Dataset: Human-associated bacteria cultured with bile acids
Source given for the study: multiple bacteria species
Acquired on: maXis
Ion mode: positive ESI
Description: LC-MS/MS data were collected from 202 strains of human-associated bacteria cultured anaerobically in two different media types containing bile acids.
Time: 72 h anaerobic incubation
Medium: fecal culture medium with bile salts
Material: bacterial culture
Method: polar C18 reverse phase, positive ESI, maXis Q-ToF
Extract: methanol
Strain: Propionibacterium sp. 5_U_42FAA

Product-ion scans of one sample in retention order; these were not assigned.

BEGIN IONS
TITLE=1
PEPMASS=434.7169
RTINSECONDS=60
427.2469 43
395.8751 54
314.1306 43
299.1657 68
285.0280 45
249.0939 45
214.1319 69
203.0598 49
197.1047 53
188.1348 67
170.0808 64
155.0793 51
152.0573 85
143.0804 43
136.0648 52
129.1019 47
112.0513 100
110.0707 80
87.0627 49
86.0994 85
86.0594 42
84.0786 100
END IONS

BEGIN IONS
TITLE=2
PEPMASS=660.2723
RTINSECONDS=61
523.7502 3
475.2155 3
378.1765 9
356.1416 4
332.1713 7
330.0561 4
264.1481 5
247.1359 9
246.1329 100
228.1256 15
218.1413 8
210.1114 6
200.1286 14
187.0702 6
171.0749 4
152.0568 4
136.0616 4
133.0523 4
115.0365 9
112.0508 4
97.0280 22
86.0577 4
END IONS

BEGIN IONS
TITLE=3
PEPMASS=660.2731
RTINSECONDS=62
596.2704 4
378.1798 11
264.1430 9
247.1392 10
246.1337 100
229.1251 6
229.0667 4
228.1232 18
218.1430 9
211.0554 4
200.1281 13
190.0730 4
182.1163 4
171.0759 6
157.0505 4
152.0556 9
144.1041 6
133.0485 7
115.0389 4
112.0523 4
98.0309 5
97.0279 17
END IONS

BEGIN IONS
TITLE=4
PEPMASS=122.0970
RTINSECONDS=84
120.0772 3
109.9433 6
106.0723 7
105.0699 100
105.0458 8
103.0554 63
99.9488 5
96.9946 7
95.0483 5
93.0341 9
92.0389 7
90.9496 12
80.0572 6
80.0459 6
79.0543 54
78.9840 4
77.0387 27
END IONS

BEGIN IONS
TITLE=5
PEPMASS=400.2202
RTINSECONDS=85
309.1024 16
303.1464 14
285.1275 14
267.8822 13
245.1068 25
244.1279 31
226.1176 29
201.1220 14
199.1162 14
198.9184 15
189.0790 15
186.1232 13
185.0948 18
169.0992 35
155.0814 91
141.1019 49
136.0787 16
134.0640 13
127.0861 100
121.0885 16
88.0425 15
86.0957 32
END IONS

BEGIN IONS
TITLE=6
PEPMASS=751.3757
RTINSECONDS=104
749.3345 30
744.3338 25
729.9423 28
654.3547 26
618.2676 20
584.0173 22
580.3285 21
579.2994 25
522.1177 23
512.0649 20
508.2138 29
501.6990 27
454.1630 37
418.1405 24
380.1562 36
301.1875 100
292.0855 29
279.1260 23
226.1521 38
155.0766 37
141.1010 26
110.0608 23
END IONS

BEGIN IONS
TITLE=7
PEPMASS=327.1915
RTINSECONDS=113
268.8254 42
262.1236 38
260.0260 36
256.0661 39
255.1419 73
254.0685 61
240.1371 77
237.1464 47
230.9143 41
213.1213 42
205.0783 36
197.1257 70
193.0903 39
175.1179 50
173.0951 42
173.0399 36
155.0811 100
143.1215 37
131.0000 37
130.0917 39
127.0855 88
84.0794 55
END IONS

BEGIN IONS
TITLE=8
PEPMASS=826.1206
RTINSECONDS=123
623.0307 13
622.8389 2
622.0276 100
488.6824 2
421.2085 2
205.0960 10
189.0736 5
188.0708 36
146.0595 2
END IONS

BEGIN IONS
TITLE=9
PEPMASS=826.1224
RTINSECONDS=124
623.0317 13
622.0287 100
605.2778 3
576.2747 2
558.0090 5
540.0031 2
539.0479 2
532.0554 2
522.1899 2
470.0894 2
280.1187 4
262.1078 2
234.1135 2
206.1048 4
205.0956 15
189.0697 5
188.0721 25
145.0499 2
END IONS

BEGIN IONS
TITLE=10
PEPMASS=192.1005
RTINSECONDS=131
180.9056 8
173.9266 11
170.9112 11
150.1183 12
150.0172 10
149.0667 5
146.1012 12
139.0370 9
135.1536 6
135.0430 100
134.0876 8
133.0796 15
132.0773 26
130.0639 12
128.9542 10
120.0738 10
115.0650 11
107.0482 99
106.0702 9
105.0718 29
91.0519 10
89.0401 12
END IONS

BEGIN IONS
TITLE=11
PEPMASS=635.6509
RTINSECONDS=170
633.1738 37
580.3129 31
496.2853 31
492.2702 32
468.2830 27
442.7293 35
399.2361 24
397.2090 100
390.2223 60
369.2155 59
329.1808 47
298.1372 35
284.1241 90
247.1444 55
245.1315 25
229.1152 25
228.1302 30
228.1183 27
219.1461 36
185.1733 27
120.0787 56
86.0961 70
END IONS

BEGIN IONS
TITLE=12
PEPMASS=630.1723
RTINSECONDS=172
571.2100 7
521.0970 6
500.3259 6
483.1134 15
476.1166 24
454.3917 7
395.0638 6
378.0607 7
377.0567 6
331.1003 76
326.1731 6
325.0703 17
323.6719 6
304.0891 10
303.0856 100
245.1250 6
169.0968 7
129.1041 7
129.0511 8
120.0798 12
110.0740 7
85.0301 12
END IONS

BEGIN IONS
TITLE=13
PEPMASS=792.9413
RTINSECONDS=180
792.9352 100
791.4308 23
790.4219 11
784.4387 15
736.9010 16
736.4013 12
644.8401 11
468.2491 17
415.2333 12
383.2266 10
355.1624 17
322.1895 16
244.1279 10
230.1095 12
226.1205 27
211.1429 12
201.1234 10
183.1477 10
169.0974 13
136.0733 10
120.0802 17
86.0973 11
END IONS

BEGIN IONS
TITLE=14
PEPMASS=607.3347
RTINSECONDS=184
595.7864 6
594.3186 7
581.3425 10
560.6664 6
512.0789 5
504.2779 6
445.2723 6
405.7093 6
377.2329 6
365.2202 11
337.2194 29
245.1303 7
231.1175 5
230.1150 100
227.1335 5
217.1336 11
213.1561 7
213.0903 12
185.1642 8
183.1485 14
155.0808 7
129.1010 13
END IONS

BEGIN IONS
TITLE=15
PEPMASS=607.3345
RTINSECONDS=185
594.3215 8
581.3589 5
512.2818 5
399.2016 6
376.2263 6
365.2173 22
337.2220 19
268.1626 5
261.1240 12
252.1326 10
233.1333 5
231.1143 18
230.1127 100
217.1355 8
213.1577 19
213.0870 9
185.1621 9
183.1512 22
155.0784 9
136.0751 9
133.0593 11
127.0854 5
END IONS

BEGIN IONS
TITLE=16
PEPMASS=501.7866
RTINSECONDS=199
408.1865 25
399.2042 14
383.2335 28
360.2191 14
359.2123 20
286.1856 42
261.1256 22
245.1328 16
233.1297 38
230.1613 19
229.1523 100
217.1315 29
214.1617 21
213.1621 28
185.1636 67
183.1483 27
155.0809 29
145.1033 14
136.0699 14
120.0834 44
107.0475 24
86.0964 21
END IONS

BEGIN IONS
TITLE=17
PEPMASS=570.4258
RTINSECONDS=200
506.6991 11
501.2725 13
407.9148 10
395.2881 9
390.1347 9
365.1648 9
355.1527 10
344.2642 12
329.2313 11
326.2390 11
311.9223 11
309.2090 12
279.9259 10
248.8850 12
227.1756 100
226.1167 9
225.1232 10
199.1791 53
195.1551 9
185.1651 24
171.1554 11
164.9226 11
END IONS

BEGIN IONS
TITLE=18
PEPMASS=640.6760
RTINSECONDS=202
612.3391 10
551.7003 11
522.2710 10
502.2561 16
498.7820 10
488.8244 10
462.2392 10
427.1046 10
421.1775 12
346.1676 11
345.2060 11
292.1273 32
284.1895 11
276.1003 12
224.1032 10
213.0862 13
201.1264 11
191.0262 11
181.0975 14
169.1328 20
136.0764 100
119.0460 13
END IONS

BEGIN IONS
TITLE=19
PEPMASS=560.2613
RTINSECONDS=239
560.2612 100
558.2318 2
554.2479 3
529.2276 2
526.2342 2
506.2437 2
488.2407 2
478.1579 2
473.2188 2
450.1631 1
442.1436 1
399.7605 1
356.8724 1
242.0067 1
220.0832 1
213.0853 1
202.8755 1
193.0464 1
162.9059 1
156.9875 1
134.0451 1
121.0773 1
END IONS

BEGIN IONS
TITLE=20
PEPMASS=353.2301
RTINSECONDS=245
353.2288 100
345.8833 8
292.8495 8
281.1845 12
253.2003 9
245.0126 11
234.9072 9
233.0736 12
227.1055 10
226.1680 10
208.9023 10
204.0857 18
197.0085 9
195.1063 17
193.9054 10
167.0268 15
163.0185 12
131.0854 11
129.0990 11
119.0845 9
117.0142 9
105.0657 10
END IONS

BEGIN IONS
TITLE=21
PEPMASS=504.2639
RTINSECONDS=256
504.2624 100
502.3194 4
498.9914 10
490.3288 4
486.2548 11
468.2638 6
465.7808 5
452.2361 5
450.2284 5
450.1868 4
443.2666 4
398.7934 5
389.2078 4
372.7646 4
369.7114 5
354.9090 4
322.8514 5
289.0954 7
213.1295 5
208.1335 5
170.8532 4
128.9743 5
END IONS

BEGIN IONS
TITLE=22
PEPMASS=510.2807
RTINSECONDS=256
510.2821 100
508.2776 6
492.3216 5
475.2750 4
425.8242 5
415.2291 4
395.1570 5
390.9048 4
376.1673 4
364.6829 8
338.2529 4
327.6568 9
307.3477 5
277.0266 6
274.0810 4
244.8745 4
238.9761 5
161.1387 6
158.9617 4
136.0889 5
128.9549 5
120.0814 6
END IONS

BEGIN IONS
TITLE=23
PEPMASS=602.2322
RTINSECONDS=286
579.2419 6
578.2637 14
570.7963 6
546.2617 12
545.2728 53
544.2679 100
543.4761 5
539.2455 12
524.2389 8
487.0692 7
472.9536 6
388.2332 5
354.7980 8
342.7132 7
286.9669 6
262.9217 10
238.8571 6
228.1020 7
224.9431 8
173.0559 7
126.1041 6
84.0808 6
END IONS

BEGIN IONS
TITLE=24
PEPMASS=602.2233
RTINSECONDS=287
578.2410 24
567.1790 8
560.2413 11
548.2289 7
546.2602 7
545.2739 35
544.2697 100
540.2711 6
515.6959 6
509.1169 10
459.9377 10
385.7742 10
362.8659 7
350.7882 9
340.8989 8
318.8743 9
296.9000 12
276.1271 9
223.1247 14
166.0879 12
90.9763 14
83.0824 7
END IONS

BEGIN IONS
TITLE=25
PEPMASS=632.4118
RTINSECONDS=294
484.2605 3
483.2588 5
467.2543 2
466.2542 10
465.2501 26
448.2457 2
447.2399 19
437.7745 2
437.2669 2
432.2829 6
431.2763 24
428.2718 2
410.2572 3
374.2728 5
373.2748 18
357.2727 2
356.2655 27
355.2629 100
337.2532 5
319.2373 2
313.2218 3
245.1529 3
END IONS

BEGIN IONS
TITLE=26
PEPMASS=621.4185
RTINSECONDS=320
621.4128 17
558.1156 11
558.0093 35
541.0423 9
541.0016 9
540.0090 100
477.9864 42
459.9832 15
455.9801 24
416.9723 16
415.9718 35
413.9792 17
393.9692 19
391.9720 9
371.9706 10
352.9474 17
333.9644 12
287.9465 14
269.9346 12
267.9448 18
184.9652 14
125.9861 9
END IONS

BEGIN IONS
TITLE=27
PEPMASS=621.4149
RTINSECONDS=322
621.4212 29
602.0275 15
558.0157 33
540.0031 100
494.0015 7
477.9920 32
475.9980 25
457.9843 13
455.9917 31
415.9710 12
411.9819 11
395.9725 7
393.9733 20
375.9556 8
373.9600 11
354.9386 11
353.9524 16
351.9691 11
333.9497 8
331.9575 13
269.9382 8
125.9967 8
END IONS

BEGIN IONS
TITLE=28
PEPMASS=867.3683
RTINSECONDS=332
863.7476 2
719.3841 2
698.7338 2
692.7037 2
602.8302 2
554.9845 2
520.6844 2
471.2952 2
456.8992 2
456.1699 2
455.1688 15
454.1723 29
453.1679 100
440.2031 2
437.1871 4
428.2301 2
394.1606 2
379.2222 3
336.9058 3
226.9535 2
154.1019 2
90.9760 5
END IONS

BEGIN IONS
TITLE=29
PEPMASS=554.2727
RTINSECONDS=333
552.2454 17
499.0950 8
452.8270 7
452.0863 7
439.2038 10
438.1954 34
437.1934 34
434.8488 7
374.8649 18
371.8030 11
325.2493 11
302.9231 8
297.1992 8
264.9284 10
250.9685 13
244.8909 9
182.9494 8
181.0806 9
146.9718 11
140.0689 100
119.9486 9
90.9767 12
END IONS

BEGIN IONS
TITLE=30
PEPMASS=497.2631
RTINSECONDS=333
489.1800 5
453.2234 7
439.2005 5
438.1999 26
437.1898 100
437.1190 5
388.8730 5
363.9832 10
359.2148 5
357.1578 5
348.2192 6
292.8994 5
292.2015 7
292.0715 5
277.0749 8
249.0319 8
243.0441 6
226.9539 5
203.0428 9
98.9737 6
90.9770 5
83.0601 54
END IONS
